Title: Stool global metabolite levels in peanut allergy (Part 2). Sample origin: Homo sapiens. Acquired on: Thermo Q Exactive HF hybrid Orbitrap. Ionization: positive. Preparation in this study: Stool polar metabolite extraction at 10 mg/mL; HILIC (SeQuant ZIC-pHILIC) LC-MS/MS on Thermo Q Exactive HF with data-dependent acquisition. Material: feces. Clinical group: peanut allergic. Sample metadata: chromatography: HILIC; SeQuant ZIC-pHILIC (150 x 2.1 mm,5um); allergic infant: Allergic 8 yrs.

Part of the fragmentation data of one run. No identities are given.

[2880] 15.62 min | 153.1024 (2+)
108.0686 6
109.0764 4
122.0843 8
123.0919 45
135.0916 12
153.1023 100

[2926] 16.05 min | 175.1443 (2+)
84.0815 100
130.0865 71
130.1230 14
175.1442 92

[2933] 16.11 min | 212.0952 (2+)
58.0661 6
59.0500 1
72.0816 4
88.0763 2
90.0920 3
123.0111 3
168.0689 1
212.0952 100

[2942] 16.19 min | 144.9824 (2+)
62.9298 54
72.7364 4
75.8043 5
75.8636 4
77.9399 4
79.1332 4
79.1667 4
79.1901 4
79.1968 4
82.6923 5
82.7283 5
86.5639 4
121.9665 100
144.9830 13
154.6785 4

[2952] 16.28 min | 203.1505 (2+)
70.0660 44
71.0612 14
75.4285 3
75.4761 3
78.7404 2
78.8969 2
84.0814 9
86.0597 2
86.0965 2
86.1231 2
88.0878 11
90.1793 2
94.5286 2
112.1128 12
115.0872 7
116.0709 19
129.1389 25
132.9944 2
133.0975 8
158.1294 6
172.1085 16
203.1505 100

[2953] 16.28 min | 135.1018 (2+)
54.1232 23
72.6082 22
73.0657 100
75.7149 21
75.7533 27
75.7625 22
77.9355 20
79.0765 25
79.0816 23
79.0916 26
79.1001 27
79.1335 30
79.1963 28
79.2342 33
82.6451 24
96.2187 34
99.5593 22
99.6184 23
107.8716 25
132.2999 29
154.3118 25
154.3243 26

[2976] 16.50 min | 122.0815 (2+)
53.1089 5
54.1230 5
58.0662 7
61.0295 8
68.0504 22
69.0344 21
70.1789 5
73.1085 6
73.1274 5
76.1806 7
76.2554 5
77.9390 7
79.5932 6
79.6093 6
81.0453 45
86.0610 26
104.0710 79
107.8708 7
122.0817 100
132.7985 7
137.1279 5

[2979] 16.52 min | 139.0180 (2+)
56.9658 100
69.8586 17
72.8956 19
72.9254 31
73.0570 17
75.9729 17
76.0289 17
76.0608 21
79.3407 18
79.4016 21
79.4068 19
82.8744 20
82.9741 32
86.3556 22
86.7112 18
86.7482 17
86.7870 29
95.1660 18
107.8675 17
132.7515 17
154.8433 19
159.0527 18

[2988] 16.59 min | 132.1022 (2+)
69.0706 6
69.9737 5
70.6946 4
72.8747 4
72.9171 6
72.9212 7
75.9931 5
76.0366 5
76.0543 5
79.3408 4
79.3985 8
79.4244 5
79.4533 5
82.9632 5
82.9683 5
86.0971 100
86.7577 5
86.7794 6
86.8145 5
90.8645 5
96.2184 5
121.7784 6

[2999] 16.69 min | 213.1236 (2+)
76.0837 2
82.9854 2
86.8499 2
88.0763 2
108.0687 11
122.0846 5
123.0920 36
153.1025 5
195.1134 2
213.1238 100

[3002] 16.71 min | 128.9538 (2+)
53.6422 2
58.9314 2
62.9826 19
69.8895 2
69.8939 2
69.9242 2
72.9221 2
72.9325 2
75.9417 2
75.9755 2
76.1159 2
79.2289 2
79.2922 2
79.3009 2
82.8887 2
84.0815 2
86.7572 3
104.1125 2
107.8712 3
128.9538 100
144.8905 2
148.9248 2

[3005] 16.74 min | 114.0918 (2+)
54.1233 1
58.9304 1
68.0503 1
69.0707 5
70.6899 1
72.8803 1
72.9030 1
72.9265 1
75.9863 1
76.0306 1
76.0403 1
76.0610 1
79.0548 7
79.2632 1
79.2880 1
79.3792 1
83.0868 1
95.2240 1
96.0813 5
96.2194 1
114.0917 100
132.7111 1

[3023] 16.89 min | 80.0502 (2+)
53.0395 1
80.0502 100

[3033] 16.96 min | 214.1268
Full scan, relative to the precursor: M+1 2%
75.9314 1
75.9553 1
94.9777 1
95.0603 1
108.0686 5
109.0723 5
123.0921 14
124.0956 30
214.1267 100

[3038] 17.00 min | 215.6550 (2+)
58.0660 5
60.0815 4
72.9400 1
72.9800 1
73.0234 2
73.0312 1
76.1741 1
77.9419 1
79.4155 1
79.4654 2
79.4844 2
79.4895 2
79.6235 2
82.9843 1
84.0451 1
84.0813 7
86.3640 2
90.8770 1
107.8790 2
154.8785 1
214.1546 2
215.6550 100

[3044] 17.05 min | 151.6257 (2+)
58.0660 33
59.0738 23
60.0814 2
76.2944 2
84.0811 2
114.1285 3
128.6226 7
151.6256 100

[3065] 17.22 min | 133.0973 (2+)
70.0659 100
86.3597 4
116.0711 48

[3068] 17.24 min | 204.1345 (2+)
70.0659 100
112.0873 55
204.1345 7

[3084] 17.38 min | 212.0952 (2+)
58.0660 6
59.0500 1
72.0816 4
78.8415 1
88.0764 1
90.0920 3
123.0112 3
168.0692 1
212.0953 100

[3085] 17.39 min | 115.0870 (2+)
70.0659 100
97.0764 7
115.0870 28

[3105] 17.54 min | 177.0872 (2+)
70.0659 100
75.9753 4
115.0871 21
116.0709 77
133.0972 11
160.0971 4
175.0868 4
177.0872 8

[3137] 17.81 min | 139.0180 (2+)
56.0499 16
56.9657 100
64.4117 19
66.8221 16
70.6930 19
75.6663 17
77.9399 23
78.8821 16
78.9410 18
78.9659 16
78.9965 18
82.5237 17
82.5374 18
82.5460 21
82.5518 16
82.6018 15
90.3097 19
94.6798 17
95.0610 25
107.8714 22
109.0764 20
133.1145 16

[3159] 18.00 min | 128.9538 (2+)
62.8144 2
62.9825 18
70.0926 2
72.9124 2
72.9453 3
72.9991 2
73.0434 3
73.0632 2
73.3316 2
76.1849 3
79.5330 3
83.1077 2
83.1580 2
83.3931 2
86.8011 3
86.8346 2
86.8415 2
86.9285 2
90.8828 3
95.2803 3
121.7763 3
128.9536 100

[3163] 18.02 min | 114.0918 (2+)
68.0502 4
69.0706 6
70.0143 1
72.9579 1
72.9623 2
72.9978 1
76.1005 1
76.1382 1
79.0548 8
79.4403 2
79.4700 1
79.4859 2
79.5077 1
83.0107 1
86.7748 1
86.8606 1
86.8792 1
95.2879 1
96.0812 6
97.0653 2
114.0917 100
121.7740 2

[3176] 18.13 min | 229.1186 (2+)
58.9297 2
70.6899 1
75.4338 2
75.4383 1
77.9341 1
78.7949 1
78.9267 1
82.2858 1
86.0674 2
90.2940 1
94.5718 2
95.0609 2
96.0689 2
96.2165 1
107.8661 2
111.0926 2
123.0556 23
124.0631 9
138.0788 6
139.0866 22
158.0813 2
229.1184 100

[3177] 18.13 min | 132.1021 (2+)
58.9333 7
69.0711 9
69.8113 6
72.6624 5
72.7481 6
75.7163 6
75.7801 6
75.7844 6
75.7983 5
79.0186 6
79.0439 8
79.1163 7
79.2427 6
82.5969 6
82.6736 5
86.0970 100
86.4761 5
86.5877 6
94.8043 6
96.0813 7
132.1025 24
154.3375 9

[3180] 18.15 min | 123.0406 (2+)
64.4115 6
70.0561 6
70.1162 7
73.0013 8
73.0059 8
76.1072 8
76.1415 8
76.1464 8
76.1584 6
76.1687 6
79.4258 6
79.4520 6
79.4883 9
82.0145 11
83.0172 6
86.9008 7
95.2725 5
96.2182 6
100.0249 100
100.0813 6
107.8761 6
118.0355 23

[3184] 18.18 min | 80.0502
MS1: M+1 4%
53.0394 1
80.0502 100

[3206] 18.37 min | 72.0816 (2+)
55.0551 1
69.6526 1
72.0816 100

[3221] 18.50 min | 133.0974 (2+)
70.0659 100
115.0871 8
116.0710 45

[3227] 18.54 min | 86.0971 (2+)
58.0662 1
64.1541 1
69.0706 5
69.4723 1
69.4762 1
69.4969 1
69.5017 1
70.6995 1
72.4219 1
72.4271 1
72.4604 1
75.4280 1
75.5083 1
75.5415 1
75.5976 1
78.8555 1
78.8607 1
78.8935 1
82.4041 1
82.4971 1
86.0971 100
99.2151 1

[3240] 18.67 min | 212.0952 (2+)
58.0660 6
59.0501 1
72.0816 4
79.6024 1
88.0764 1
90.0919 3
123.0114 3
168.0696 1
212.0952 100

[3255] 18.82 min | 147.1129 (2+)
63.9195 6
70.0659 100
70.1020 6
73.0504 7
73.0548 6
76.1934 7
79.5437 6
79.5687 9
79.6214 6
83.1466 5
84.0816 49
86.3580 6
86.9663 7
91.0378 5
95.4065 6
95.6344 6
100.2294 6
105.2218 5
110.5117 6
130.0865 83
147.1131 8
154.9291 5

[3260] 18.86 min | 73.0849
66.9440 1
66.9736 1
73.0849 100

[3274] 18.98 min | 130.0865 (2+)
70.0659 17
84.0815 100
130.0865 47

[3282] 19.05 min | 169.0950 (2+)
70.1663 5
70.2232 5
73.1613 5
73.1819 7
76.3106 6
76.3321 7
77.9346 6
79.6424 5
79.6613 7
79.6848 6
83.2439 5
83.2682 5
87.0459 6
87.0526 5
87.0673 6
91.1674 7
95.5568 5
100.3115 7
105.3229 6
134.0602 22
152.0706 63
169.0952 100

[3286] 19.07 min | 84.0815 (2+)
56.0503 15
58.9282 1
67.0551 1
67.2832 1
67.2925 1
67.3740 1
69.9918 1
70.1506 1
70.1590 1
70.1628 1
73.0040 1
73.1066 1
73.1154 1
76.1449 1
76.2371 1
76.2488 1
77.9340 1
79.4931 1
79.5902 1
84.0815 100
86.3537 1
96.2153 1

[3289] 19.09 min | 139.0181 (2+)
56.9657 100
58.9329 14
70.6915 14
73.1224 14
73.1585 14
73.1770 17
73.1819 16
76.3052 18
76.4035 14
76.4107 16
79.6650 15
79.6869 18
79.7432 15
79.7724 16
79.8025 14
79.8093 24
86.3557 17
87.0919 20
87.1963 14
95.6992 15
96.2195 14
155.0878 14

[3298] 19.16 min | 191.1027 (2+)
67.0552 5
84.0814 100
129.1028 6
130.0864 74
147.1128 31
160.0757 8
191.1027 16

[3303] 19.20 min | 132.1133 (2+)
55.0551 11
72.0816 45
72.4359 7
75.5090 6
75.5498 6
75.5549 8
77.9282 8
78.7514 7
78.8745 10
78.9274 7
82.4175 6
82.4231 7
84.0813 21
86.0547 6
86.0971 100
86.2110 9
94.6215 6
96.2078 7
98.0606 58
115.0871 76
121.7630 7
153.0324 6

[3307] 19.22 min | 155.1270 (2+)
60.0576 4
90.0952 100
137.1035 49
155.1273 11

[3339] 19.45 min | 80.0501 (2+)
53.0395 2
80.0502 100

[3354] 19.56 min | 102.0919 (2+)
57.0707 17
67.0551 30
84.0814 20
85.0655 100
96.2222 5
102.0918 45

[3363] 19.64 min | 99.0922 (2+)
55.0551 23
56.0504 4
67.3263 3
70.1025 3
72.9721 2
73.0359 3
73.0533 4
76.1754 3
76.1945 3
79.5431 3
82.0659 62
86.9437 3
99.0922 100
107.8654 3

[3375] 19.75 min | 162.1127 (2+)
70.6858 4
78.9073 4
79.0550 81
81.0706 63
83.0502 6
85.0660 20
86.1137 4
86.2833 4
91.0552 7
94.6940 4
96.2124 4
99.3787 4
104.2001 4
107.8677 4
109.0651 24
121.7672 5
126.0926 3
127.0756 70
144.1032 5
145.0862 31
159.0420 3
162.1127 100

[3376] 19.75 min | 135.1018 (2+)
67.0788 28
69.6594 23
69.8750 24
72.5738 23
72.5897 25
72.8010 27
73.0656 100
75.7777 28
75.9105 25
75.9340 30
75.9488 30
79.0799 25
79.2485 25
79.2736 23
86.3542 27
86.3808 28
96.2201 23
107.8697 30
121.7735 24
132.3181 32
154.0985 27
154.3318 24

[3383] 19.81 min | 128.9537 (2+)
54.1236 4
58.9332 4
62.9826 22
72.9364 4
72.9835 3
73.0438 3
73.0956 4
76.0848 4
76.0898 3
76.1152 3
76.1854 4
76.2169 3
76.2516 4
77.9375 3
79.3994 4
79.5331 5
79.5969 4
83.0695 5
83.1120 3
83.1816 4
84.0815 19
128.9537 100

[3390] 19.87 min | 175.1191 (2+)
60.0565 31
70.0659 80
116.0709 28
130.0975 12
158.0926 12
175.1190 100

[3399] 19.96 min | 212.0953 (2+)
58.0661 6
59.0499 1
72.0816 4
88.0764 1
90.0919 3
123.0116 3
168.0688 1
212.0953 100

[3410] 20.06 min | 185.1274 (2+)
64.0509 34
75.0763 72
122.0847 28
138.1053 11
167.1040 12
185.1274 100

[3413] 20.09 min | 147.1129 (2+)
84.0814 100
130.0865 44
147.1124 10

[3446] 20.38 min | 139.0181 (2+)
56.9657 100
73.0517 12
73.0716 12
73.1400 13
73.1621 12
73.1887 20
76.1946 12
76.2060 16
76.2107 15
76.3067 12
77.7441 13
77.9403 17
79.6949 18
87.0578 13
87.1082 14
91.2129 12
96.2238 19
107.8785 18
132.9785 16
155.0797 13
155.0934 16
155.1116 16

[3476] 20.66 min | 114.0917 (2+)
55.0551 1
68.0504 2
69.0706 6
70.0374 1
72.9154 1
72.9377 1
73.0304 1
73.0353 1
76.1242 1
76.2252 1
76.2605 1
79.0551 7
79.4155 1
79.5263 1
79.6123 1
83.0687 1
95.2005 1
96.0813 4
96.2257 1
97.0649 2
105.0151 1
114.0917 100

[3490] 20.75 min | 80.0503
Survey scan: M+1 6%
53.0395 2
80.0502 100

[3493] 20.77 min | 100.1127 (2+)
55.0552 59
83.0863 100
100.1128 33

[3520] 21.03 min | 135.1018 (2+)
61.8848 12
66.8995 14
67.0628 13
72.6280 12
72.6846 14
73.0657 100
75.8469 15
79.0772 15
79.0853 17
79.0948 14
79.1159 13
79.1410 17
79.2505 17
82.6086 13
86.4168 18
86.4232 14
86.4981 16
94.9889 14
96.2208 14
99.7311 17
107.8689 12
154.6533 14

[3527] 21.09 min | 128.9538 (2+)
62.9826 18
67.1472 3
69.9534 3
72.8796 3
75.9858 3
75.9904 3
79.3276 3
79.3460 3
79.3701 3
79.3987 3
79.4154 3
79.4364 3
82.9835 2
86.3570 2
86.6971 3
86.7296 3
86.8565 3
90.8073 3
105.0296 2
107.8711 3
128.9537 100
131.9129 2

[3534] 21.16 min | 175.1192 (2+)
60.0565 30
70.0659 79
116.0709 28
130.0977 10
158.0927 12
175.1191 100

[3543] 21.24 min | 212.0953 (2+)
58.0660 5
59.0499 1
72.0815 3
88.0763 2
90.0918 3
123.0112 3
168.0689 1
212.0952 100

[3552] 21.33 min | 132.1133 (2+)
55.0551 21
60.0565 14
69.9496 2
69.9865 2
72.9285 2
72.9326 2
72.9371 2
72.9614 2
73.0656 25
76.0991 2
77.9378 2
79.3219 2
79.3447 2
79.3718 3
79.4116 2
79.4163 3
83.0197 2
86.0972 25
86.3568 2
86.8668 2
90.0918 21
132.1133 100

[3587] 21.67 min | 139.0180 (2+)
56.9658 100
69.9609 16
70.0029 15
70.6886 20
72.8558 14
72.8860 20
72.8901 14
72.9197 14
72.9470 15
72.9654 18
75.9884 16
76.0561 14
77.9336 18
79.3844 15
79.4307 20
79.4353 18
86.7606 19
99.9162 14
105.1355 15
110.4448 17
154.8197 20
158.9839 16

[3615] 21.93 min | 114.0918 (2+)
67.0547 1
69.0707 5
69.9779 1
69.9817 1
72.8450 1
72.8494 1
72.9636 1
75.9778 1
76.0636 1
79.0549 7
79.3171 1
79.4090 1
79.4476 1
82.8820 1
82.9410 1
82.9465 1
90.8782 1
95.2130 1
96.0812 6
97.0655 1
114.0917 100
132.6707 1

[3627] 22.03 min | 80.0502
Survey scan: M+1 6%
53.0395 1
80.0502 100
